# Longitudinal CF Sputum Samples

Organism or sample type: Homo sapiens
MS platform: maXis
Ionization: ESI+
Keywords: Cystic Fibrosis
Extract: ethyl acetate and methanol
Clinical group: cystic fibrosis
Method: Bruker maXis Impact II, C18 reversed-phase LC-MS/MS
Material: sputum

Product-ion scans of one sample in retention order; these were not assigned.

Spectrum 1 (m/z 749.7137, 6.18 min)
184.0697 100; 249.1557 60; 361.2739 46; 277.1540 33; 136.0691 31; 749.7175 27; 250.1605 26; 244.0991 19; 746.5906 19; 747.6110 19; 611.5250 16; 161.0882 15; 202.0824 14; 259.0988 13

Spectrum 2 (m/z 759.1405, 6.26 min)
184.0720 100; 187.1422 77; 215.1346 60; 284.1213 32; 577.5188 30; 343.1980 29; 283.1255 26; 759.1473 18; 242.1495 17; 151.1485 14; 129.0993 14; 344.2041 14; 431.1266 12; 724.7388 12

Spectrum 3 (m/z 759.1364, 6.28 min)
184.0707 100; 187.1408 37; 215.1369 21; 136.0698 19; 577.5174 18; 756.5452 18; 343.1891 17; 462.2505 17; 619.5972 16; 396.1553 15; 577.5482 15; 143.1143 14; 703.8964 11; 283.1182 11

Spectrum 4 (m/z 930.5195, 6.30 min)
358.1690 100; 359.1786 18; 471.2492 13; 718.3928 11; 773.4136 10; 588.3032 10; 429.2755 10; 655.5641 9; 911.5524 9; 524.2445 9; 261.1199 9; 201.0833 9; 201.1209 9; 759.3921 9

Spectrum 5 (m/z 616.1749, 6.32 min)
616.1760 100; 557.1605 37; 558.1601 15; 614.1808 5; 555.1765 4; 543.1470 3; 264.2633 3; 498.1557 2; 559.1998 2; 120.0768 2; 286.9904 1; 93.0630 1; 413.0327 1; 570.3229 1

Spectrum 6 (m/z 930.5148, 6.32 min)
358.1681 100; 471.2662 12; 359.1761 11; 457.5355 8; 656.5592 8; 261.1116 8; 358.2842 7; 292.1281 7; 698.7472 7; 120.0757 7; 532.2624 7; 892.6359 6; 926.9728 6; 729.1932 6

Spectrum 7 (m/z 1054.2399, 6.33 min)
358.1712 100; 359.1716 27; 471.2575 15; 1054.2288 15; 473.2730 8; 1052.6371 8; 360.1782 7; 346.9905 7; 654.9728 6; 1011.9222 6; 941.9087 6; 919.9399 6; 955.4828 6; 898.9257 5

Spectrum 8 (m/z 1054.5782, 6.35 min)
358.1716 100; 359.1740 26; 471.2501 10; 1054.5679 9; 472.2517 5; 360.1877 4; 897.8329 3; 473.2546 2; 892.4736 2; 259.1029 2; 831.0959 2; 617.7443 2; 414.2018 2; 312.1610 2

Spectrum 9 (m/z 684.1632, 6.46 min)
656.1692 100; 521.1371 63; 594.1691 44; 539.1477 34; 657.1658 28; 522.1425 19; 498.1500 15; 523.1570 14; 638.1655 13; 626.1528 12; 627.1573 11; 595.1716 10; 596.1781 10; 592.1927 10

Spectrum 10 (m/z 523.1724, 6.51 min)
184.0711 100; 523.1713 31; 124.9994 11; 481.2290 11; 272.9518 9; 127.0018 7; 189.0636 7; 213.0435 7; 240.1365 7; 343.1971 7; 456.1834 6; 341.2995 6; 149.1311 6; 86.0937 6

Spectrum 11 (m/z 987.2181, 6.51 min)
358.1708 100; 359.1686 27; 617.1781 14; 471.2479 13; 616.1712 11; 944.5544 9; 471.2886 7; 987.2115 7; 261.1304 7; 401.2060 7; 832.3912 6; 120.0761 6; 605.5463 6; 953.3042 6

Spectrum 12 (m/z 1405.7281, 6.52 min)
616.1716 100; 617.1687 45; 618.1808 15; 801.1851 14; 1403.7816 14; 1405.7384 13; 614.1740 10; 1402.7657 10; 184.0764 7; 791.5599 6; 267.1485 6; 630.1907 5; 1039.7279 5; 435.1725 5

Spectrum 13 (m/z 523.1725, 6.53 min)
184.0700 100; 185.0742 15; 481.2336 10; 265.2542 10; 523.1727 9; 164.0077 7; 307.1454 7; 382.2105 7; 216.9828 6; 520.3340 6; 109.0950 6; 104.1003 6; 152.9687 6; 386.4740 6

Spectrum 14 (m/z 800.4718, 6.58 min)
282.2764 100; 184.0704 18; 283.2810 16; 300.2879 10; 363.2859 8; 252.2632 8; 301.2936 7; 616.1858 4; 492.2415 3; 797.5120 3; 110.0664 3; 118.0180 3; 460.2381 3; 253.2660 2

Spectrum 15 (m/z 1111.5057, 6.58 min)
1111.5114 100; 616.1809 48; 617.1840 13; 615.1786 7; 1109.4957 7; 496.3583 6; 200.1440 5; 614.1829 5; 806.4551 4; 136.0720 4; 195.0837 4; 269.2169 4; 807.5977 4; 567.2869 4

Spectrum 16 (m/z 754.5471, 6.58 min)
754.5433 100; 382.2624 22; 361.2712 15; 260.1980 15; 495.3470 14; 184.0680 13; 392.2882 11; 362.2748 9; 147.1084 8; 496.3512 8; 383.2821 7; 203.1816 6; 268.2301 5; 450.3248 5

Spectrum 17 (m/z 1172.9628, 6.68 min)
358.1702 100; 359.1761 17; 518.3257 16; 497.3357 9; 496.3362 8; 1011.3530 5; 147.0714 5; 324.1251 5; 519.3273 5; 471.2598 4; 342.1698 4; 642.3998 4; 720.5887 4; 1172.9576 4

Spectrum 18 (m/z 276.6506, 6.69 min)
184.0709 100; 104.1018 53; 228.9790 27; 192.9563 20; 216.9751 18; 164.9798 16; 180.9619 16; 112.9833 15; 172.9457 14; 210.9646 14; 244.0337 13; 165.0550 12; 167.0115 12; 130.0141 11

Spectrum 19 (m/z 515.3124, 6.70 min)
459.2478 100; 104.1027 31; 515.3115 17; 460.2469 10; 485.7823 8; 478.3266 7; 313.2717 7; 146.9758 6; 240.0944 4; 419.2555 4; 486.2774 3; 463.7585 3; 486.7985 2; 104.0755 2

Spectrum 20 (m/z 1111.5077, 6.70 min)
1111.5085 100; 616.1755 30; 518.3152 18; 617.1691 11; 519.3246 9; 1109.5137 9; 104.1021 8; 497.3376 7; 105.1067 6; 496.3430 5; 865.1999 5; 618.1902 5; 763.4618 5; 86.0891 4

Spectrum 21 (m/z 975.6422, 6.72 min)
496.3385 100; 497.3394 25; 631.6193 15; 630.6204 12; 954.7249 7; 104.0996 6; 339.2837 5; 518.3326 5; 544.3331 5; 498.3530 5; 179.1044 4; 100.9815 4; 616.3344 4; 496.4626 3

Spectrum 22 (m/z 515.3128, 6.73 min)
459.2492 100; 104.1014 34; 478.3333 15; 146.9812 12; 86.0941 11; 401.1044 10; 344.0086 8; 291.1441 8; 211.0919 8; 392.1329 8; 486.7487 8; 105.1024 8; 123.1338 8; 460.2291 7

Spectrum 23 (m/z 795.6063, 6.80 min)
184.0703 100; 606.5560 26; 607.5607 18; 605.5412 12; 185.0771 11; 655.5765 7; 608.5585 6; 186.0768 6; 184.1066 5; 718.8480 5; 255.1567 4; 86.0884 4; 151.0687 4; 703.1551 4

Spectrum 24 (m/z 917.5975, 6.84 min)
482.3597 100; 480.3070 81; 438.2950 50; 339.2865 36; 481.3112 23; 483.3620 18; 439.2965 15; 462.2941 15; 482.2689 14; 484.3673 10; 420.2883 10; 104.0980 8; 340.2924 6; 308.2920 6

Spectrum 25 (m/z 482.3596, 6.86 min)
184.0698 100; 104.1021 60; 482.3613 33; 124.9955 29; 339.2877 27; 185.0725 11; 340.2921 10; 480.3410 9; 86.0902 6; 181.0249 6; 98.9806 5; 308.2914 5; 105.1054 4; 240.0983 4

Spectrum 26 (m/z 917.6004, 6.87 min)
480.3416 100; 482.3597 22; 483.3698 20; 522.3525 18; 438.2933 14; 104.1031 11; 339.2926 10; 481.3528 10; 655.5526 9; 502.3224 8; 544.3488 8; 482.2713 7; 473.1721 7; 479.3261 7

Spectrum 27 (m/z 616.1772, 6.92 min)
616.1780 100; 557.1637 39; 264.2674 16; 138.0517 16; 558.1633 11; 282.2768 6; 614.1754 6; 252.2719 4; 269.1103 4; 357.7020 4; 598.1600 3; 543.1614 3; 499.1512 3; 298.9854 3

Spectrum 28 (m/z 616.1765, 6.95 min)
616.1724 100; 557.1661 34; 264.2663 23; 138.0484 22; 614.1857 12; 341.3058 11; 558.1675 9; 168.0560 7; 504.5220 6; 253.2660 6; 492.8700 5; 461.2466 5; 164.1411 5; 520.5067 5

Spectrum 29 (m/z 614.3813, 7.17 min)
264.2669 100; 138.0502 99; 341.3066 63; 168.0625 53; 502.4973 39; 204.0851 36; 520.5076 34; 265.2670 33; 282.2828 28; 511.1810 26; 469.3180 24; 144.0591 23; 557.3010 21; 193.1206 20

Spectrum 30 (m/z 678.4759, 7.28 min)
184.0703 100; 133.0819 31; 247.2023 28; 551.3244 21; 291.2295 19; 185.0773 16; 618.4388 12; 149.0922 10; 273.2195 9; 661.4479 9; 90.0567 9; 495.2550 8; 221.1346 8; 86.0915 8
